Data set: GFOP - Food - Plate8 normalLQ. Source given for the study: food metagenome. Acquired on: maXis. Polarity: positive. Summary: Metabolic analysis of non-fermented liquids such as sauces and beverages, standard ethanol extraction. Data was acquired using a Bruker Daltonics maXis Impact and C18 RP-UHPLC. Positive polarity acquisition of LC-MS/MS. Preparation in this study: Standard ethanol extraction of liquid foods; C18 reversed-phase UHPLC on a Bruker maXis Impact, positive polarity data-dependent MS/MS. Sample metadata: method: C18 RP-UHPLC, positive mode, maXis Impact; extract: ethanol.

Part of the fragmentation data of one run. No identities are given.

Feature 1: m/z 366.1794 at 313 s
197.991=999
343.163=875
179.981=467
174.976=326
100.025=244
95.018=207
118.034=194
82.013=151
325.151=138
156.964=136
344.166=121
289.134=109
198.989=101
307.145=93
345.165=92
199.987=87
366.176=87
161.969=82
176.972=82
209.173=79
255.989=77
232.966=69

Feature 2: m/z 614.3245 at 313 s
197.991=999
179.981=393
198.993=167
199.989=164
343.163=115
181.979=70
180.982=59
161.970=50
366.179=43
511.352=36
344.165=31
174.975=21
345.162=20

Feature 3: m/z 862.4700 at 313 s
197.991=999
174.975=526
343.164=360
179.981=348
199.988=165
156.965=157
198.992=154
254.932=145
344.166=92
176.973=87
272.943=86
366.180=83
511.351=82
345.162=69
175.976=66
277.948=64
180.982=59
181.978=57
325.153=36
512.354=30
161.970=30
534.368=29

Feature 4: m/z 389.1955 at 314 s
343.164=999
197.991=962
179.980=431
174.975=297
344.166=246
100.024=234
325.152=182
118.034=180
345.162=170
198.992=169
307.142=157
199.990=154
95.018=149
156.965=106
161.970=102
289.132=101
366.179=98
82.013=96
227.185=88
180.982=67
181.978=67
245.195=63

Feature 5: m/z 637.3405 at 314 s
197.991=999
179.981=400
343.163=338
366.179=205
199.989=167
198.992=162
344.165=89
180.982=67
181.978=66
345.162=66
367.181=62
161.970=58
325.152=46
368.178=40
511.351=39
307.142=39
389.195=34
174.976=24
289.132=22

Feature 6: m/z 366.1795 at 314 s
197.991=999
343.163=746
174.976=325
179.980=313
100.024=269
307.141=168
118.035=163
199.990=145
325.153=135
95.018=134
198.991=130
345.163=130
255.983=126
344.165=122
161.970=115
232.966=101
227.184=97
82.013=88
214.956=83
156.966=77
289.133=70
245.196=70

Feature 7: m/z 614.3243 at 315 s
197.991=999
179.980=379
199.989=183
198.992=154
343.163=107
181.977=66
161.970=63
180.982=54
366.178=50
511.351=35
344.165=31
345.163=22
530.824=22

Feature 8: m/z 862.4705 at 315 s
197.991=999
174.975=531
179.981=361
343.163=360
199.989=164
156.965=163
198.992=159
254.932=140
344.166=96
176.973=94
272.942=85
511.351=81
366.179=80
175.976=74
345.162=66
181.978=63
277.948=60
180.982=51
595.338=46
161.970=37
512.354=34
256.929=33

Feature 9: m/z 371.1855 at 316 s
197.991=999
343.163=681
179.981=458
255.981=426
174.975=344
237.971=332
100.024=308
335.938=289
118.034=256
232.966=199
219.960=188
95.018=179
325.153=155
344.165=152
307.142=147
227.185=146
82.014=143
199.989=141
156.965=137
257.979=129
214.955=128
317.928=126

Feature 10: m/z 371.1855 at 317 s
197.991=999
343.163=663
255.982=506
179.980=455
237.971=433
335.939=368
174.975=345
100.024=319
118.034=257
232.966=256
219.961=236
95.018=183
214.955=170
325.153=169
307.142=160
317.928=154
82.014=153
199.989=150
256.982=148
227.185=145
257.979=143
239.969=140

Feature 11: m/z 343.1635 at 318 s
232.966=999
255.981=787
237.972=778
214.955=573
343.164=553
174.975=485
196.946=367
234.964=351
219.961=319
238.973=279
257.977=267
233.965=259
256.983=198
216.953=189
198.943=187
215.956=178
335.938=174
239.969=172
156.965=164
221.958=163
307.145=152
312.922=151

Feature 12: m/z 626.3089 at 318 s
530.827=999
623.032=806
450.871=718
532.826=596
512.817=514
531.828=426
452.869=410
432.860=360
514.815=336
451.872=284
434.858=222
513.818=211
624.034=200
494.806=164
535.831=154
533.824=149
414.851=143
553.843=134
548.838=130
433.861=127
476.796=121
453.871=114

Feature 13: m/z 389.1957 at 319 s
343.163=999
197.991=966
179.980=440
174.975=317
344.165=245
100.024=209
345.162=178
325.153=177
307.142=174
118.034=164
199.988=163
198.992=157
95.019=139
289.131=102
156.965=101
82.014=97
227.185=88
161.970=86
366.180=82
209.174=76
180.982=73
361.174=68

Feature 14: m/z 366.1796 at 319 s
197.991=999
343.164=799
179.981=449
174.975=390
100.024=305
255.982=297
232.965=257
118.034=249
237.971=231
307.142=160
335.937=152
82.013=150
219.961=148
344.165=138
227.185=137
95.018=129
214.955=118
156.965=117
345.163=112
161.969=111
325.153=106
245.196=95

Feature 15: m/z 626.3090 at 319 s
530.827=999
450.870=736
623.031=628
532.825=611
512.816=495
531.827=425
452.869=411
432.860=371
514.815=300
451.871=294
513.817=242
434.857=222
624.032=172
494.807=164
433.860=161
533.824=145
548.839=141
414.849=141
535.831=139
553.843=116
476.797=113
453.869=106

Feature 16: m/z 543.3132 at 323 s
145.049=999
85.029=424
127.038=385
163.060=356
146.054=131
109.027=80
195.089=79
97.031=75
61.042=72
128.042=63
135.049=62
228.194=62
99.041=55

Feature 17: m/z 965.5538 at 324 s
145.049=999
163.060=760
325.113=249
127.038=164
321.227=121
85.028=101
146.052=65
164.063=57
326.116=35
97.028=34
289.092=30
322.231=22

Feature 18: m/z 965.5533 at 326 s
145.049=999
163.059=819
325.113=291
127.038=163
85.028=106
321.227=101
146.053=71
164.063=57
326.115=49
289.091=40
97.028=32
109.028=22

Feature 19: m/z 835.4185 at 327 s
145.049=999
163.059=679
325.113=275
127.038=208
85.028=158
146.053=73
289.092=58
164.064=54
326.117=43
97.027=39
349.258=29
109.028=29
174.976=21
181.070=20
505.260=20

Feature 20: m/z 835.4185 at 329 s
145.049=999
163.059=695
325.113=241
127.038=184
85.028=126
146.052=76
164.063=49
326.116=42
289.090=42
97.028=35
349.257=27

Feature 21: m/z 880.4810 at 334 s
197.991=999
174.977=447
343.164=350
179.981=327
216.997=281
198.991=275
611.352=271
385.184=244
445.103=200
199.989=194
254.934=172
613.287=168
276.914=160
610.351=156
344.166=135
277.950=133
613.239=128
366.184=125
614.243=124
272.945=117
217.995=100
345.162=92

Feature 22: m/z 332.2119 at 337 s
173.029=999
185.029=727
161.028=724
155.018=663
143.018=655
203.039=475
245.050=333
167.018=247
197.030=225
215.040=218
227.039=198
132.033=193
174.031=181
131.019=172
145.033=170
157.033=162
163.028=146
153.039=145
187.043=141
144.021=138
175.030=136
111.029=128

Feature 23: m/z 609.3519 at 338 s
609.353=999
441.164=497
301.007=343
198.976=335
258.996=326
385.174=290
282.996=264
216.985=226
427.185=211
240.985=190
459.170=168
469.190=146
442.165=138
185.028=133
203.040=127
277.006=122
252.985=122
210.975=120
173.030=112
228.986=102
367.165=98
302.006=91

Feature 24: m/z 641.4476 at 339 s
145.049=999
127.038=356
163.059=337
85.028=296
97.028=103
146.053=71
109.028=60
91.039=40
115.038=28
128.041=28
99.043=26
197.990=25
321.227=22
164.063=21
325.113=20

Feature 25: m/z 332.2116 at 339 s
173.029=999
161.029=702
185.029=680
143.018=534
155.018=482
203.040=354
167.019=230
245.049=221
215.040=173
197.029=172
175.027=171
132.033=158
163.028=148
174.029=135
145.032=132
111.028=127
221.049=127
119.018=123
227.041=119
257.051=118
131.017=117
187.040=117

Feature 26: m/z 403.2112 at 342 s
357.179=999
197.991=847
174.975=470
179.980=448
358.181=311
199.988=268
95.018=253
359.177=250
321.157=244
198.994=222
339.167=175
100.024=168
118.033=163
375.171=147
161.970=118
156.964=118
176.973=116
82.013=106
180.982=90
175.974=88
241.200=87
373.193=79

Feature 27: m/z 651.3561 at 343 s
197.991=999
179.981=342
198.992=155
199.989=152
371.195=121
297.241=102
369.178=75
137.059=70
357.178=58
161.971=53
180.981=48
181.979=43
177.090=43
343.164=39
372.199=34
366.179=30
174.975=28
298.243=23
373.190=22
551.386=21
394.210=21

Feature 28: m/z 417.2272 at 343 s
371.195=999
197.991=684
174.975=505
372.197=308
179.981=263
95.018=226
353.184=193
373.194=191
335.173=183
100.024=135
198.993=133
156.965=133
118.034=117
199.988=116
317.163=114
255.217=100
237.205=82
176.973=81
175.976=80
354.186=72
389.204=70
273.228=65

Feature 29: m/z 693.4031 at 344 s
197.991=999
179.981=382
371.195=381
199.989=168
394.211=159
198.992=157
372.197=113
373.193=76
181.978=66
180.981=63
395.213=53
161.970=52
353.184=46
335.174=41
567.413=32
174.975=32
396.210=31
317.162=23
389.205=20
417.226=20

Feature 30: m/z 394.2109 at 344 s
371.195=999
197.991=869
174.975=757
179.980=458
95.019=347
100.024=322
118.035=289
255.983=284
353.185=194
156.965=171
237.207=164
255.217=157
372.198=147
237.970=145
335.174=144
219.960=139
214.955=138
335.941=135
82.013=128
232.966=118
273.228=117
198.993=103

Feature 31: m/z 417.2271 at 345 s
371.195=999
197.991=613
174.975=540
372.197=275
179.981=266
95.018=229
353.184=200
373.193=190
335.173=169
156.965=119
317.163=113
100.024=109
199.989=108
198.993=107
118.034=103
255.216=90
176.972=81
273.227=79
237.206=77
175.976=69
336.176=58
354.186=57

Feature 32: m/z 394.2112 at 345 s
197.991=999
371.195=963
174.975=808
95.019=433
179.980=383
100.024=363
237.971=326
118.035=286
255.984=286
232.965=225
353.182=211
335.938=210
335.175=205
214.956=185
156.965=179
372.196=161
255.215=153
219.961=149
273.228=130
317.162=129
199.991=121
82.013=120

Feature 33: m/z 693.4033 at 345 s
197.991=999
179.981=401
371.195=396
199.989=169
394.211=166
198.992=156
372.197=118
373.194=74
180.982=67
181.978=66
395.213=54
161.970=52
353.184=48
335.174=40
567.414=34
396.210=31
174.975=31
389.205=24
317.163=23
417.227=23

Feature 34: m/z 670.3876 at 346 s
197.991=999
179.981=403
199.989=238
198.992=187
371.196=144
181.978=82
180.982=69
530.828=57
161.969=50
372.198=39
567.411=35
394.211=35
373.194=34
145.050=33
450.871=32
512.820=26
532.823=24
174.976=20

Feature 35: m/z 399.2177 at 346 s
197.991=999
371.195=999
174.975=807
255.982=668
335.939=592
237.971=548
179.980=439
95.019=372
219.961=279
100.024=279
232.966=266
353.184=266
335.173=257
255.216=239
372.197=232
118.034=218
257.979=214
156.965=212
337.937=210
317.928=209
256.982=195
239.968=190

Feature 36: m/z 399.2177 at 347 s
197.991=999
371.195=992
174.975=835
255.982=744
237.972=639
335.939=612
179.981=479
95.019=410
100.024=346
219.960=317
232.966=278
353.184=260
255.216=260
118.034=257
335.174=252
317.928=248
257.979=236
372.197=235
156.965=230
256.982=224
337.937=216
239.969=212

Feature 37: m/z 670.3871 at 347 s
197.991=999
179.981=372
199.989=234
198.992=174
371.194=120
181.978=77
180.982=72
530.826=69
161.970=55
532.825=46
394.211=45
450.869=40
372.200=39
373.193=39
512.816=32
567.418=28
145.048=25
531.827=22
174.975=21

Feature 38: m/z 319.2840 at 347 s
174.975=999
156.964=427
232.966=344
95.018=341
273.227=324
255.216=319
237.206=279
214.954=219
255.982=189
138.955=169
237.971=140
253.200=136
196.946=124
235.189=117
176.975=114
256.217=98
175.975=96
97.015=86
274.229=75
289.219=74
178.933=73
257.211=70

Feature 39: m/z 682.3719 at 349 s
530.827=999
532.825=650
450.871=599
512.817=481
531.828=390
452.868=362
514.815=289
432.859=286
451.871=245
533.825=205
513.818=195
434.858=180
535.831=168
553.843=154
548.839=152
494.805=139
534.824=123
433.860=121
476.796=119
555.841=99
515.816=95
496.803=93

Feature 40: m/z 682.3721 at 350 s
530.827=999
532.825=634
450.871=576
512.817=467
531.828=364
452.868=332
514.814=303
432.860=270
451.871=212
513.817=195
434.859=176
533.825=168
494.804=162
553.843=151
535.831=143
548.837=131
534.821=130
433.859=94
453.869=87
555.842=87
550.834=86
476.795=80

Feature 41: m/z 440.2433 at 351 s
371.195=999
197.991=437
174.975=384
372.197=314
179.981=204
353.184=200
373.194=194
335.174=192
317.163=130
95.019=128
394.211=92
156.965=85
198.993=77
199.989=69
100.024=66
255.217=65
389.206=62
354.186=59
176.973=59
336.176=57
175.976=56
118.034=54

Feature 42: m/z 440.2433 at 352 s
371.195=999
197.991=438
174.975=378
372.197=316
353.184=206
335.174=204
179.981=204
373.193=191
95.018=132
317.163=127
156.965=90
394.211=90
198.992=77
199.989=72
255.216=63
100.024=62
389.205=62
354.186=61
336.175=61
176.973=60
175.976=55
118.034=53

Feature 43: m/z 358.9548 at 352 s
174.975=999
197.991=925
95.018=622
179.980=492
100.024=437
118.034=384
255.215=376
156.965=302
237.206=260
82.014=245
273.228=232
335.174=216
353.183=215
176.973=209
198.991=184
175.976=179
199.991=151
317.162=131
253.199=115
238.207=109
336.178=101
256.218=90

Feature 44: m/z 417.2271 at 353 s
371.195=999
197.991=650
174.975=536
372.197=311
179.980=295
95.018=243
353.184=208
335.173=203
373.193=192
100.024=143
317.162=125
156.965=124
255.216=119
198.992=114
118.034=110
199.989=108
237.206=91
176.972=85
175.976=75
273.227=74
161.970=63
389.205=61

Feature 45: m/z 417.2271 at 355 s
371.195=999
197.991=630
174.975=485
372.197=289
179.980=282
95.018=223
353.184=207
335.173=202
373.194=193
100.024=143
317.162=127
156.964=126
255.216=110
198.992=109
118.034=101
199.989=100
176.973=88
237.206=84
273.226=75
175.976=71
389.206=67
161.970=66

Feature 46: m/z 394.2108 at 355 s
371.195=999
197.991=962
174.976=775
255.982=680
237.971=560
95.018=531
232.965=419
179.981=414
100.024=388
335.939=347
118.035=272
335.174=271
219.961=233
255.217=224
353.185=210
214.956=196
156.965=189
237.207=187
82.014=176
372.196=174
317.930=170
196.944=159

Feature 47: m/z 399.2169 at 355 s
371.195=999
255.982=995
197.991=980
237.971=951
335.939=880
174.975=856
219.961=510
179.981=473
95.019=397
317.928=395
232.966=380
257.980=352
337.937=314
239.969=303
353.184=302
256.983=297
100.024=287
335.174=275
238.973=274
214.955=270
255.216=269
336.940=259

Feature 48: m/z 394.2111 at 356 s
197.991=999
174.976=752
371.195=743
255.981=666
95.019=499
237.971=458
100.024=401
179.981=393
232.966=357
335.938=288
118.035=277
219.961=214
255.218=202
172.942=195
353.184=194
214.955=192
190.953=188
156.965=181
335.175=175
273.227=167
154.931=157
237.206=154

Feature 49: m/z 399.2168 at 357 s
197.991=999
371.195=999
255.982=864
174.975=829
237.972=787
335.939=746
179.981=480
219.961=421
95.019=396
232.966=352
317.928=335
335.174=301
257.980=294
353.185=292
100.024=290
256.983=273
239.970=264
255.217=262
337.937=255
372.197=246
214.955=243
238.973=242

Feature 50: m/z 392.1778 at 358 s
190.952=999
172.942=931
154.931=755
369.161=562
136.922=552
344.879=283
208.963=254
197.990=218
351.150=206
371.194=182
216.195=173
174.185=171
387.170=156
131.973=132
228.900=132
95.019=130
246.911=126
326.868=126
210.887=123
218.214=117
370.169=110
174.973=93

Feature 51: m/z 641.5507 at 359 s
174.185=999
347.363=161
175.188=117
348.366=38

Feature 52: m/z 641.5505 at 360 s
174.185=999
347.363=119
175.188=116
348.366=28

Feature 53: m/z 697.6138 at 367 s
202.216=999
403.426=133
203.219=129
404.429=36

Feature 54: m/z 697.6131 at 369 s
202.216=999
403.426=131
203.219=127
404.429=38

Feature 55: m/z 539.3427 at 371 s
202.216=999
145.048=342
127.038=155
85.027=153
203.219=123
163.059=112
97.030=35
146.054=29
109.029=26
325.111=26
184.205=20

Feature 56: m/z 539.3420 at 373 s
202.216=999
145.049=319
85.028=143
127.037=141
163.060=140
203.220=110
97.028=61
109.028=28
202.166=20

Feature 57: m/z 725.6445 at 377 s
216.232=999
217.235=144
431.457=132
432.461=43

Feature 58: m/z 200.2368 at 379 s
200.237=999
198.222=147
184.188=37

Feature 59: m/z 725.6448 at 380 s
230.248=999
231.251=164
459.489=141
460.492=46

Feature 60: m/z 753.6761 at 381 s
230.247=999
231.251=155
459.488=141
460.492=47

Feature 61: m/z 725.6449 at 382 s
230.248=999
231.251=213
459.489=181
460.493=60

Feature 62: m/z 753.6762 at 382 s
230.248=999
231.251=160
459.489=135
460.492=45

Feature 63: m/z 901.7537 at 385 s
230.247=999
459.488=259
231.251=148
460.492=88
